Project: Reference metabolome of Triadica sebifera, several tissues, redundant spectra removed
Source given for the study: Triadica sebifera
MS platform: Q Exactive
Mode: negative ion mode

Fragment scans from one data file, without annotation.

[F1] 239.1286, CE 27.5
> 57.0333: 10000
> 59.0125: 520
> 69.0332: 510
> 71.0489: 390
> 107.0491: 370
> 109.0649: 2020
> 123.0805: 3479
> 125.0960: 530
> 135.0802: 760
> 151.1118: 1810
> 179.1072: 450
> 195.1385: 8071
> 196.1416: 700
> 239.1287: 7700

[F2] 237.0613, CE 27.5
> 59.0126: 870
> 71.0126: 890
> 72.9917: 430
> 75.0075: 2020
> 78.9578: 1281
> 85.0283: 730
> 87.0076: 10000
> 101.0234: 390
> 129.0184: 1331
> 193.0141: 540
> 193.0504: 320
> 237.0613: 1370

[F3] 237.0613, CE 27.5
> 59.0126: 870
> 71.0126: 890
> 72.9917: 430
> 75.0075: 2020
> 78.9578: 1281
> 85.0283: 730
> 87.0076: 10000
> 101.0234: 390
> 129.0184: 1331
> 193.0141: 540
> 193.0504: 320
> 237.0613: 1370

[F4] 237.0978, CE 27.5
> 55.0175: 1230
> 57.0331: 1010
> 58.0046: 630
> 59.0125: 9629
> 71.0126: 10000
> 72.9918: 780
> 73.0282: 3621
> 75.0074: 1040
> 83.0127: 2030
> 85.0283: 5190
> 87.0076: 1050
> 89.0231: 2070
> 95.0126: 690
> 99.0073: 1541
> 101.0232: 7969
> 113.0232: 3000
> 161.0449: 2159
> 237.0977: 1310

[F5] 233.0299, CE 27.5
> 59.0125: 10000
> 71.0124: 2571
> 78.0292: 1048
> 92.0494: 5715
> 93.0333: 3904
> 173.0441: 3334
> 200.0771: 1143
> 217.8972: 1048

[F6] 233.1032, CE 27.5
> 74.9895: 700
> 93.0002: 520
> 134.9929: 930
> 136.9723: 370
> 149.0087: 7788
> 150.0084: 480
> 161.0632: 530
> 217.0717: 10000
> 218.0728: 1140
> 233.1031: 8032

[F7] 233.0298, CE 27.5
> 59.0125: 10000
> 70.9139: 3125
> 71.0125: 4860
> 72.9917: 1735
> 85.0283: 2014
> 87.0076: 1805
> 92.0493: 8470
> 93.0333: 5691
> 104.0340: 4095
> 108.0205: 3540
> 109.0285: 2915
> 147.0653: 2568
> 152.0105: 2222
> 153.0189: 1528
> 161.0237: 3403
> 173.0447: 4513
> 173.0816: 2638
> 189.0191: 1596

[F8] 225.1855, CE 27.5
> 59.0126: 210
> 65.0019: 3140
> 66.0054: 210
> 92.9966: 210
> 93.0336: 360
> 136.9872: 3579
> 137.9900: 330
> 180.9768: 320
> 207.1016: 230
> 208.9750: 470
> 225.1856: 10000

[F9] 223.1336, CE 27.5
> 59.0125: 10000
> 223.1334: 910

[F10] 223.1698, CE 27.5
> 57.0283: 570
> 59.0126: 1479
> 74.9892: 830
> 82.0748: 570
> 89.0023: 730
> 93.0004: 910
> 123.0082: 740
> 149.0087: 1360
> 150.9892: 600
> 151.0031: 1530
> 151.0390: 1100
> 165.0182: 860
> 176.9826: 1030
> 178.9977: 1930
> 193.0140: 1689
> 206.9955: 860
> 208.0370: 2390
> 223.1701: 10000

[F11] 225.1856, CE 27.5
> 59.0125: 670
> 65.0020: 440
> 71.0126: 100
> 93.0337: 50
> 136.9874: 460
> 207.1746: 140
> 208.9755: 90
> 225.1856: 10000

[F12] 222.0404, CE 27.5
> 65.9972: 710
> 118.0289: 1270
> 123.0077: 3149
> 125.0233: 480
> 136.0153: 530
> 139.0027: 460
> 141.0185: 650
> 146.0238: 460
> 151.0390: 2321
> 163.0027: 480
> 166.9977: 2639
> 167.0341: 2230
> 169.0134: 440
> 182.0213: 10000
> 183.0246: 700
> 190.0135: 760
> 195.0293: 4570
> 222.0399: 2639

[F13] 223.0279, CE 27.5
> 59.9659: 100
> 74.9895: 1600
> 75.9609: 90
> 93.0001: 1379
> 93.9997: 50
> 149.0087: 1530
> 150.0079: 70
> 150.9879: 70
> 206.9964: 580
> 207.9969: 60
> 223.0279: 10000

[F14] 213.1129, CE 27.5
> 151.1120: 1200
> 169.1226: 10000
> 170.1260: 780
> 213.1127: 1080

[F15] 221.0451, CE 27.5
> 107.0127: 490
> 135.0078: 1230
> 163.0028: 2839
> 190.9979: 9980
> 192.0013: 650
> 206.0215: 10000
> 207.0248: 810
> 221.0452: 2100

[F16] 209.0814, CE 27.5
> 105.0335: 1000
> 121.0285: 4451
> 133.0282: 650
> 151.0392: 2820
> 161.0236: 6392
> 162.0270: 400
> 176.0472: 3159
> 179.0343: 10000
> 180.0377: 600
> 191.0706: 920
> 194.0218: 520
> 194.0579: 8008
> 195.0618: 430
> 209.0815: 2050

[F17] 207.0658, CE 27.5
> 105.0334: 550
> 133.0285: 3740
> 149.0234: 410
> 177.0185: 1890
> 192.0421: 10000
> 193.0455: 680
> 207.0656: 1550

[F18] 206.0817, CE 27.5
> 58.0285: 3811
> 70.0285: 1310
> 72.0079: 570
> 91.0541: 750
> 147.0443: 3960
> 164.0709: 10000
> 165.0746: 640
> 192.0056: 450
> 206.0818: 2571

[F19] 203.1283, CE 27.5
> 127.1118: 1910
> 155.1069: 1080
> 157.1226: 6201
> 158.1259: 390
> 203.1284: 10000

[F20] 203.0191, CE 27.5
> 58.0284: 390
> 59.0125: 460
> 69.0333: 8091
> 71.0125: 5698
> 72.9918: 960
> 75.0074: 500
> 79.0175: 450
> 85.0282: 1110
> 87.0074: 1429
> 95.0126: 1050
> 97.0283: 10000
> 98.0317: 360
> 115.0026: 980
> 123.0077: 510
> 129.0183: 390
> 141.0183: 2460
> 158.0814: 440
> 203.0190: 7471

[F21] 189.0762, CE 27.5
> 59.0125: 330
> 71.0489: 690
> 99.0804: 4021
> 127.0754: 3469
> 129.0547: 10000
> 130.0581: 410
> 145.0862: 610
> 171.0655: 530
> 189.0761: 3091

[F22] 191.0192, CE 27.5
> 57.0333: 1123
> 59.0125: 1016
> 67.0176: 535
> 71.0126: 722
> 73.0281: 401
> 83.0490: 321
> 85.0283: 10000
> 87.0075: 6789
> 93.0334: 2407
> 109.0284: 588
> 111.0077: 10000
> 111.0441: 561
> 112.0111: 454
> 127.0393: 1096
> 129.0182: 535
> 171.0296: 348
> 173.0448: 508
> 191.0200: 882

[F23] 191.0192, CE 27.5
> 57.0333: 1123
> 59.0125: 1016
> 67.0176: 535
> 71.0126: 722
> 73.0281: 401
> 83.0490: 321
> 85.0283: 10000
> 87.0075: 6789
> 93.0334: 2407
> 109.0284: 588
> 111.0077: 10000
> 111.0441: 561
> 112.0111: 454
> 127.0393: 1096
> 129.0182: 535
> 171.0296: 348
> 173.0448: 508
> 191.0200: 882

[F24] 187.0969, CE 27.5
> 57.0333: 510
> 97.0647: 1500
> 123.0806: 820
> 125.0962: 10000
> 126.0996: 700
> 187.0969: 3479

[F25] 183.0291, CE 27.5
> 65.0020: 300
> 67.0176: 440
> 71.0126: 390
> 82.0048: 390
> 83.0127: 350
> 85.9998: 260
> 106.0048: 260
> 109.9999: 480
> 111.0077: 3291
> 123.0075: 460
> 124.0157: 4900
> 127.0027: 1360
> 136.9871: 2061
> 139.0028: 3169
> 140.0105: 5400
> 154.9980: 310
> 168.0057: 2209
> 183.0293: 10000

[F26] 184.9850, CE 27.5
> 78.9578: 10000
> 96.9684: 8350
> 184.9848: 390

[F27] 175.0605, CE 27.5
> 59.0126: 420
> 85.0647: 4529
> 113.0597: 4070
> 115.0390: 10000
> 116.0424: 530
> 131.0703: 820
> 157.0497: 830
> 175.0605: 4829

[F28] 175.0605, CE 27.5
> 59.0125: 600
> 85.0646: 3931
> 87.0075: 340
> 113.0598: 3811
> 115.0390: 10000
> 116.0426: 460
> 131.0705: 640
> 157.0500: 730
> 175.0606: 3191

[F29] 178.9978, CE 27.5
> 59.0126: 790
> 63.0227: 5571
> 65.0020: 3250
> 71.0126: 1230
> 83.0126: 2830
> 85.0283: 930
> 87.0075: 4651
> 97.0283: 520
> 99.0075: 1140
> 101.0231: 490
> 107.0127: 5859
> 117.0184: 820
> 125.0235: 680
> 151.0028: 10000
> 152.0063: 650
> 161.0448: 2520
> 169.0134: 4280
> 178.9978: 4370

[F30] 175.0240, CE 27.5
> 59.0126: 4360
> 68.9969: 1160
> 69.0332: 720
> 71.0126: 5820
> 72.9919: 2340
> 73.0282: 2460
> 75.0075: 1020
> 83.0126: 1600
> 85.0282: 2849
> 87.0075: 10000
> 93.0332: 950
> 99.0077: 1880
> 101.0232: 680
> 111.0079: 760
> 113.0232: 960
> 115.0026: 6792
> 127.0027: 1990
> 175.0245: 2080
